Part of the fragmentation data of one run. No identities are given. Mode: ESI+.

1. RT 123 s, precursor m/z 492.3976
Peak m/z	I [%]
482.4024	100
283.1740	59
465.3768	19
482.3563	16
177.1109	7
133.0849	5

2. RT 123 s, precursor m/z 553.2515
Peak m/z	I [%]
510.3526	100
184.0730	72
553.2501	22
492.3423	19
327.2885	6
124.9997	4

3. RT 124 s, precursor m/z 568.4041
Peak m/z	I [%]
510.3525	100
553.2529	27
184.0723	15
492.3425	10
568.4052	6

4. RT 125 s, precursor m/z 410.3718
Peak m/z	I [%]
352.3188	100
59.0616	79
335.2916	51
410.3670	20
135.1180	17
131.0874	14
123.1135	8
195.1717	6
191.1725	6
137.1326	5

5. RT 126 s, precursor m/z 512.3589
Peak m/z	I [%]
512.3593	100
377.0903	88
489.2136	69
433.1514	55
321.0275	39
487.3587	20
184.0720	16
506.2411	13
494.3455	7
147.0203	6

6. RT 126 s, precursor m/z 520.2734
Peak m/z	I [%]
512.3579	100
377.0891	36
489.2148	34
433.1518	25
184.0728	24
321.0283	16
494.3474	10
487.3593	10
512.1951	9
185.0759	7

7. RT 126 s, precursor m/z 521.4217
Peak m/z	I [%]
512.3588	100
489.2145	31
377.0887	30
433.1523	19
184.0726	14
503.2513	10
506.2435	9
321.0267	9
487.3562	7
494.3435	7

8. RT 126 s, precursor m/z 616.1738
Peak m/z	I [%]
589.3234	100
576.3253	31
531.2686	26
616.1725	10
263.1266	4

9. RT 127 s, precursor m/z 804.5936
Peak m/z	I [%]
589.3241	100
804.5989	63
576.3257	34
531.2709	29
616.1727	19
591.3589	8
133.0848	4
557.1542	4

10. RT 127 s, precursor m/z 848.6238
Peak m/z	I [%]
804.5974	100
589.3233	88
848.6270	81
576.3268	30
531.2707	23
616.1733	17
591.3546	14
635.3810	9
133.0850	6
177.1110	4

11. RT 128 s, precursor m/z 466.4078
Peak m/z	I [%]
443.3315	100
433.1516	20
466.4065	17
377.0862	10
399.3054	9
239.1468	4
321.0268	4

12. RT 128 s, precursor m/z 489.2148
Peak m/z	I [%]
377.0887	100
443.3316	79
433.1516	71
489.2132	54
321.0265	45
466.4062	28
147.0195	15
165.0301	9
399.3050	8
239.1474	6

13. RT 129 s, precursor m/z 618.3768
Peak m/z	I [%]
618.3753	100
88.1129	29
508.3734	16
377.0894	5
491.2207	5
489.2137	3
433.1515	3
379.0954	3
443.3335	2
435.1600	2

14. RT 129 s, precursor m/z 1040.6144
Peak m/z	I [%]
510.3537	100
618.3761	21
1040.6167	15
618.4731	3

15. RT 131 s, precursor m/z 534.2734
Peak m/z	I [%]
532.3343	100
433.1522	81
473.2613	53
534.2723	43
532.2733	14
377.0892	13
531.2742	7
489.2135	5
321.0262	4
475.2671	4

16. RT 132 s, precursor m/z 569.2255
Peak m/z	I [%]
569.2263	100
433.1508	64
534.2708	31
532.3331	27
473.2606	14
377.0884	13
534.3392	8
532.2747	5
475.2653	4
321.0257	3

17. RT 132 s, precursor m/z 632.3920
Peak m/z	I [%]
569.2256	100
569.4145	25
433.1508	22
632.3909	17
534.2712	14
532.3350	12
102.1278	6
473.2619	5
534.3403	4
377.0879	4

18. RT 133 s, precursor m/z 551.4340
Peak m/z	I [%]
510.3521	100
530.3565	27
534.2806	16
471.2806	15
492.3425	9
551.4316	8
184.0731	8
331.2139	7
119.0853	7
313.2032	7

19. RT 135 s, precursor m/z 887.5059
Peak m/z	I [%]
399.3060	100
760.5717	84
553.2524	77
547.3284	12
887.5143	6

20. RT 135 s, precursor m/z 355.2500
Peak m/z	I [%]
301.2115	100
331.2134	98
313.2044	57
333.1677	16
151.0961	9
295.1965	8
198.9943	6
349.2282	4

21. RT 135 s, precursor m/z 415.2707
Peak m/z	I [%]
355.2806	100
331.2155	53
313.2037	38
301.2088	23
373.2599	9
373.2279	7
355.2115	6
349.2322	4
119.0837	4

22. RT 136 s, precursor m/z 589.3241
Peak m/z	I [%]
589.3245	100
531.2719	79
576.3289	57
59.0631	29
263.1264	9
397.1991	8
411.1802	5
548.2991	5
119.0853	3
307.1168	3

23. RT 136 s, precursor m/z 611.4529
Peak m/z	I [%]
589.3243	100
531.2718	54
576.3286	38
589.4299	19
595.4272	10
551.4313	6
594.4829	5
411.1820	4
263.1238	4
313.2052	4

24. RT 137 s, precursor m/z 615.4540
Peak m/z	I [%]
589.3239	100
615.4565	55
531.2728	47
576.3263	34
589.4296	18
595.4254	7
551.4373	7
313.2026	7
576.4658	6
331.2154	6

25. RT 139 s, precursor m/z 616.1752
Peak m/z	I [%]
524.3654	100
616.1723	44
184.0729	16
575.4640	16
593.4746	12
557.1570	6
557.4501	5
506.3592	5
279.2292	4
610.4940	4

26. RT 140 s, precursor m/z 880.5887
Peak m/z	I [%]
633.4517	100
617.4714	79
531.2711	21
548.2975	10
616.1716	8
617.1736	5
524.3664	4
880.5799	4
573.4095	4
350.3269	3

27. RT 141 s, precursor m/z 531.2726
Peak m/z	I [%]
119.0856	100
531.2710	76
526.3748	74
184.0728	28
133.0642	23
185.0752	11
377.2642	10
186.0767	9
397.2021	7
509.1845	6

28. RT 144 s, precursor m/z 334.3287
Peak m/z	I [%]
334.3285	100
289.2497	64
263.2354	33
299.2522	29
317.2614	27
191.1743	26
293.1069	23
289.1266	17
332.2020	12
189.1223	12

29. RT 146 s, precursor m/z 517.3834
Peak m/z	I [%]
496.4170	100
283.1737	58
479.3916	18
496.3360	12
517.3815	7
177.1106	5
133.0850	4

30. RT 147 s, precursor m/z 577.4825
Peak m/z	I [%]
496.4183	100
283.1734	46
517.3451	24
517.3788	19
479.3917	15
496.3329	12
119.0848	7
532.2700	7
577.4769	7
559.4668	5

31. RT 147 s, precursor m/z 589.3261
Peak m/z	I [%]
496.4168	100
517.3621	46
589.3255	39
283.1732	27
577.4772	22
479.3913	18
577.3361	16
59.0622	16
532.2697	14
496.3361	13

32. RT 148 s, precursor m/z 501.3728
Peak m/z	I [%]
501.3714	100
239.1473	33
452.3904	18
327.2251	13
435.3624	8
133.0853	7
177.1115	3
339.2228	2
327.0748	2
195.1256	2

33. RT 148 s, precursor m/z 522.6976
Peak m/z	I [%]
501.3732	100
239.1486	16
452.3912	10
327.2242	7
435.3632	5

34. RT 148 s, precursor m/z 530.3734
Peak m/z	I [%]
184.0731	100
524.3694	90
506.3582	22
530.3772	16
341.3046	7
124.9997	6
471.3033	5

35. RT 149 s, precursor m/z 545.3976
Peak m/z	I [%]
524.3692	100
545.4022	60
184.0724	42
530.3750	33
506.3560	24
471.3021	17
341.3026	6
427.2766	4

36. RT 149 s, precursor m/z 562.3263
Peak m/z	I [%]
545.4012	100
562.3239	91
524.3671	90
530.3777	32
184.0722	21
506.3602	20
471.3039	16
503.2515	11
341.3005	8
104.1072	4

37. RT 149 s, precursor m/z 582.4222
Peak m/z	I [%]
524.3687	100
562.3221	31
545.4000	24
184.0720	11
506.3569	8
582.4208	8
530.3761	7
503.2506	6
471.3037	4

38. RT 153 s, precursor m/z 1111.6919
Peak m/z	I [%]
546.3510	100
1111.6993	21
682.3590	18
637.3018	4

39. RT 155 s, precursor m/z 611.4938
Peak m/z	I [%]
531.2717	100
524.3682	17
531.3809	9
397.1983	7
263.1275	6
411.1806	6
611.4888	4
576.4719	4
299.2557	4
472.3058	3

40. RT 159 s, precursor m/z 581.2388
Peak m/z	I [%]
239.1478	100
581.2388	78
452.3938	67
195.1217	58
391.3406	46
435.3666	35
408.3676	31
525.1776	15
133.0856	10
177.1120	9

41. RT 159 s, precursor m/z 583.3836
Peak m/z	I [%]
219.1737	100
581.2396	57
583.3826	45
239.1484	27
452.3904	26
391.3409	17
435.3665	13
525.1764	12
195.1220	12
408.3662	10

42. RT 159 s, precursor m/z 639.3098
Peak m/z	I [%]
639.3080	100
219.1733	95
583.2448	43
583.3823	36
581.2399	36
452.3919	14
239.1489	12
391.3412	10
435.3655	9
525.1754	8

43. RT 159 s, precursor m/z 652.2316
Peak m/z	I [%]
639.3057	100
583.2462	45
219.1734	27
581.2395	23
583.3821	21
527.1818	11
582.2450	9
452.3927	7
526.1782	6
525.1742	5

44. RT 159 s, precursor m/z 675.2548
Peak m/z	I [%]
640.3112	100
675.2576	65
584.2474	36
639.3082	32
583.2452	29
659.2839	29
660.2884	22
637.3049	18
657.3375	17
638.3053	17

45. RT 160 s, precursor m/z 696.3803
Peak m/z	I [%]
675.2567	100
640.3097	96
639.3101	28
584.2475	28
659.2843	27
59.0628	27
637.3014	25
583.2437	25
660.2892	19
638.3059	16

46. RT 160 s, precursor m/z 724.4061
Peak m/z	I [%]
724.4056	100
696.3608	43
88.1132	32
675.2576	20
640.3091	15
637.3022	8
639.3100	6
584.2497	6
659.2793	5
581.2383	5

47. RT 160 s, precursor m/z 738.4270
Peak m/z	I [%]
724.4060	100
738.4177	38
696.3576	30
675.2557	14
102.1279	12
640.3118	10
637.3010	9
581.2390	5
659.2833	5
584.2472	4

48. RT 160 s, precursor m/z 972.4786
Peak m/z	I [%]
637.3013	100
654.3292	40
638.3095	18
972.4799	13
581.2413	11
724.4059	8
655.3337	5
738.4202	4

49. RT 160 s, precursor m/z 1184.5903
Peak m/z	I [%]
531.2722	100
637.3022	78
1184.5931	46
581.2395	16
638.3032	13
548.2974	11
654.3271	8
397.1986	4

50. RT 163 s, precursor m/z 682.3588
Peak m/z	I [%]
682.3599	100
637.3031	21
581.2401	14
525.1774	4
393.0843	1
337.0224	1
680.1815	1
469.1151	1

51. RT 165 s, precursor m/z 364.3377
Peak m/z	I [%]
151.0960	100
353.2658	58
347.3149	22
364.3404	18
89.0603	8
133.0854	5

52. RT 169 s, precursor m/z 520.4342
Peak m/z	I [%]
195.1221	100
149.0229	40
391.3415	40
184.0749	29
503.4060	26
408.3613	24
133.0871	23
503.4319	8
135.1165	6
449.3708	5

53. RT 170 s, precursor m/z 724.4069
Peak m/z	I [%]
724.4070	100
659.2827	84
695.3543	64
637.3010	30
88.1131	21
581.2402	15
531.2701	10
525.1782	6
618.3740	4
576.3356	3

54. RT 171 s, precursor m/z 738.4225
Peak m/z	I [%]
724.4063	100
659.2821	41
695.3536	32
738.4176	19
637.3038	16
581.2380	8
531.2717	4
102.1279	4

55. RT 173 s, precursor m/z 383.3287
Peak m/z	I [%]
313.2701	100
331.2829	56
383.3283	53
348.3429	17
239.2372	16
348.1984	10
257.2475	7
137.1330	4
313.2384	3
348.3096	3

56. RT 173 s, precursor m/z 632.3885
Peak m/z	I [%]
149.0221	100
383.3281	53
313.2697	37
331.2830	20
391.2892	19
167.0338	19
102.1276	17
632.3823	9
191.0673	7
348.3121	6

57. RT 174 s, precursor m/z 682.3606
Peak m/z	I [%]
637.3015	100
581.2386	49
682.3588	36
654.3273	17
525.1769	11

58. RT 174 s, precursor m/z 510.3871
Peak m/z	I [%]
184.0737	100
124.9999	55
133.0807	34
283.1720	17
104.1121	10

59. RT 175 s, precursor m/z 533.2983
Peak m/z	I [%]
510.3891	100
119.0844	97
120.0884	93
510.3524	47
184.0718	25
133.0633	25
121.0914	12
510.4390	10
134.0656	9
412.1786	9

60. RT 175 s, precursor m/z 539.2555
Peak m/z	I [%]
184.0720	100
533.2786	46
539.2520	46
510.3863	40
159.0780	30
510.3538	15
520.3735	14
399.2130	5
185.0758	5
483.1865	5

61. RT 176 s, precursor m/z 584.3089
Peak m/z	I [%]
531.2705	100
538.3828	24
539.2508	24
584.3085	21
397.1998	15
263.1253	10
159.0793	10
539.3870	9
411.1740	5
307.1166	5

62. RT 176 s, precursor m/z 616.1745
Peak m/z	I [%]
531.2715	100
539.2531	44
616.1730	40
584.3093	37
538.3829	24
397.1994	15
159.0792	14
539.3851	10
263.1255	7
533.2787	6

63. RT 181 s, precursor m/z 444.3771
Peak m/z	I [%]
59.0626	100
413.2712	36
149.0195	23
279.1574	11
436.3590	7
444.3770	7
167.0313	7

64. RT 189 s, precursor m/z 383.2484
Peak m/z	I [%]
327.2872	100
341.2346	59
345.2978	52
359.2445	32
329.2401	18
381.2963	16
253.2513	14
362.3249	8
313.3084	8
323.2224	6

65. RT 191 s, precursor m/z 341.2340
Peak m/z	I [%]
327.2871	100
341.2346	34
327.0821	29
302.3055	14
323.2291	10
271.2601	9
152.0842	7
302.1926	5

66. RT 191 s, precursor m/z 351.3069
Peak m/z	I [%]
351.3065	100
327.2897	16
341.2344	12
302.3048	4
233.0338	4
341.0931	3
152.0618	2
333.2876	2
99.0643	2
323.2109	1

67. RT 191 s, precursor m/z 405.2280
Peak m/z	I [%]
351.3058	100
149.0224	70
167.0328	10
391.2802	9
327.2881	8
341.2346	7
359.2486	6
383.2790	4

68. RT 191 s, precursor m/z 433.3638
Peak m/z	I [%]
351.3064	100
413.2640	55
327.2876	19
149.0226	16
383.2825	12
391.2758	9
191.0689	7
279.1603	7
167.0358	6
401.2863	5

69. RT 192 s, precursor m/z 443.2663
Peak m/z	I [%]
351.3056	100
341.2349	62
413.2622	59
359.2475	44
383.2770	17
327.2192	16
323.2263	16
391.2825	14
149.0226	14
327.2900	13

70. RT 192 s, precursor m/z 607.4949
Peak m/z	I [%]
341.2357	100
351.3061	78
413.2651	60
359.2449	38
401.2917	33
327.2192	32
577.4761	31
443.2622	27
443.3428	22
327.2897	21

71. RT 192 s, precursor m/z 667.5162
Peak m/z	I [%]
341.2357	100
667.5172	96
359.2448	75
351.3088	71
607.4950	62
383.2832	40
413.2676	39
443.2685	24
345.2295	22
327.2169	21

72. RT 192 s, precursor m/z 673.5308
Peak m/z	I [%]
667.5151	100
329.2409	78
341.2358	56
607.4966	45
673.5296	43
359.2453	35
351.3064	30
443.3357	23
413.2623	22
401.2953	19

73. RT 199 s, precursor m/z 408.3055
Peak m/z	I [%]
250.1762	100
236.1606	51
408.3061	50
149.0219	34
266.1711	28
362.3010	20
221.1734	17
327.2880	13
391.2818	13
81.0189	11

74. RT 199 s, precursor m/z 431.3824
Peak m/z	I [%]
431.3828	100
250.1759	64
408.3064	50
236.1609	33
362.2998	21
228.1936	20
266.1710	19
244.1901	14
149.0218	13
391.2822	12

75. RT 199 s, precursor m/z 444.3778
Peak m/z	I [%]
59.0622	100
431.3817	55
444.3770	50
408.3062	10
250.1764	9
228.1944	7
342.2388	5
236.1614	4
362.3002	4
244.1887	3

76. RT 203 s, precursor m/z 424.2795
Peak m/z	I [%]
424.2799	100
341.2355	77
359.2449	56
383.2802	49
252.1354	32
401.2930	28
239.1467	16
407.3379	15
266.1511	14
222.1236	6

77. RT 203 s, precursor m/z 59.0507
Peak m/z	I [%]
59.0632	100
59.0833	8

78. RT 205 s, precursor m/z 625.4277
Peak m/z	I [%]
413.2641	100
149.0221	88
391.2823	69
436.3388	29
625.4286	27
284.2930	20
167.0316	20
279.1572	18
327.2885	13
191.0685	10

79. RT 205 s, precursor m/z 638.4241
Peak m/z	I [%]
413.2628	100
149.0221	66
391.2833	59
625.4326	36
436.3409	33
59.0616	19
284.2914	17
327.2854	16
209.0798	15
167.0331	14

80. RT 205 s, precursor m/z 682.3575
Peak m/z	I [%]
637.3185	100
682.3647	44
659.2983	28
654.3323	9
581.2715	8
654.3671	5
353.1856	3

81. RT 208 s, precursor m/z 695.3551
Peak m/z	I [%]
695.3572	100
367.2802	30
59.0623	11
379.3674	2
580.5319	2

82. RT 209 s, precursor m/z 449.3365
Peak m/z	I [%]
59.0624	100
449.3340	18
279.0927	18
219.0555	10
334.3094	10
149.0219	9
237.0625	7
195.0156	5
317.2857	5
219.0882	4

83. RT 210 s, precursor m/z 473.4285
Peak m/z	I [%]
449.3357	100
279.0947	59
334.3036	34
88.1110	31
219.0561	29
237.1007	23
195.0169	23
237.0644	18
149.0230	16
413.2620	15

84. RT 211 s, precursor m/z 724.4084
Peak m/z	I [%]
552.3975	100
478.3890	41
184.0719	27
449.3364	8
413.2618	7
88.1119	6
534.3820	6
334.3051	6
279.1556	5
279.1087	4

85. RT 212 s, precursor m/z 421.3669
Peak m/z	I [%]
149.0222	100
150.0255	87
393.2884	47
151.0277	44
168.0367	18
167.0322	17
192.0743	15
348.3263	12
393.2644	11
169.0390	10

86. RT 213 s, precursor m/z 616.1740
Peak m/z	I [%]
616.1730	100
492.4000	24
557.1569	17
393.2849	13
475.2936	13
363.1700	8
150.0274	6
419.2286	6
421.3652	5
403.3537	5

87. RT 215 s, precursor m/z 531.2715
Peak m/z	I [%]
391.2827	100
413.2651	87
436.3402	81
149.0228	80
119.0846	41
531.2720	27
167.0337	22
279.1584	20
133.0632	10
209.0792	9

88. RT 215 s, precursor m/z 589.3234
Peak m/z	I [%]
531.2722	100
576.3289	58
436.3410	55
413.2642	52
391.2823	51
589.3250	31
59.0615	22
397.2031	19
133.0645	12
279.1575	11

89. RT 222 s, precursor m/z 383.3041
Peak m/z	I [%]
381.2959	100
341.3030	27
359.3143	12
267.2670	4
383.3012	4

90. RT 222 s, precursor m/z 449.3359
Peak m/z	I [%]
381.2968	100
59.0625	79
341.3036	28
449.3378	17
423.3425	13
359.3148	11
383.3255	8
383.3018	8
376.3379	4
327.3255	4

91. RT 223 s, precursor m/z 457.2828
Peak m/z	I [%]
381.2950	100
449.3348	31
341.2332	23
457.2819	22
341.3065	21
359.3128	17
423.3399	13
359.2455	12
383.3249	10
383.2949	7

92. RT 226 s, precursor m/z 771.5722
Peak m/z	I [%]
413.2635	100
365.3220	35
298.3089	31
771.5662	14
381.2942	4

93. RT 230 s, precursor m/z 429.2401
Peak m/z	I [%]
310.3080	100
279.0952	27
429.2383	14
219.0559	14
279.1422	5
195.0180	5
219.0893	4
237.0615	4
195.0520	4

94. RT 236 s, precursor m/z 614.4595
Peak m/z	I [%]
381.2955	100
358.3062	83
614.4609	45
177.0892	35
336.3238	27
381.3827	18
319.2985	18
341.0894	11
133.0643	5
301.2888	4

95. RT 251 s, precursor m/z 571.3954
Peak m/z	I [%]
571.3930	100
326.3400	89
256.2613	10
413.2628	4
177.0916	3

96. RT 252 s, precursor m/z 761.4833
Peak m/z	I [%]
571.3934	100
219.1729	45
761.4798	36
326.3393	28
744.4529	4
571.2495	3

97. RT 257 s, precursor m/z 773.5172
Peak m/z	I [%]
773.5178	100
430.3875	78
297.2775	15
174.1479	9
350.3409	4
430.2435	3
219.1728	2

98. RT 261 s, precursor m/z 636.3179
Peak m/z	I [%]
619.2904	100
590.4505	48
636.3185	11
589.2801	10
563.2256	4

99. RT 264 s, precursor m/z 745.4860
Peak m/z	I [%]
647.5081	100
219.1732	49
184.0719	41
745.4875	36
326.3403	19
728.4575	6

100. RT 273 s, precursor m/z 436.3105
Peak m/z	I [%]
338.3397	100
149.0221	28
391.2796	16
321.3140	14
436.3100	13
303.3044	10
167.0322	7
394.3018	7
418.1589	6
396.3925	5

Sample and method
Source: Homo sapiens
This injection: material: plasma
Dataset: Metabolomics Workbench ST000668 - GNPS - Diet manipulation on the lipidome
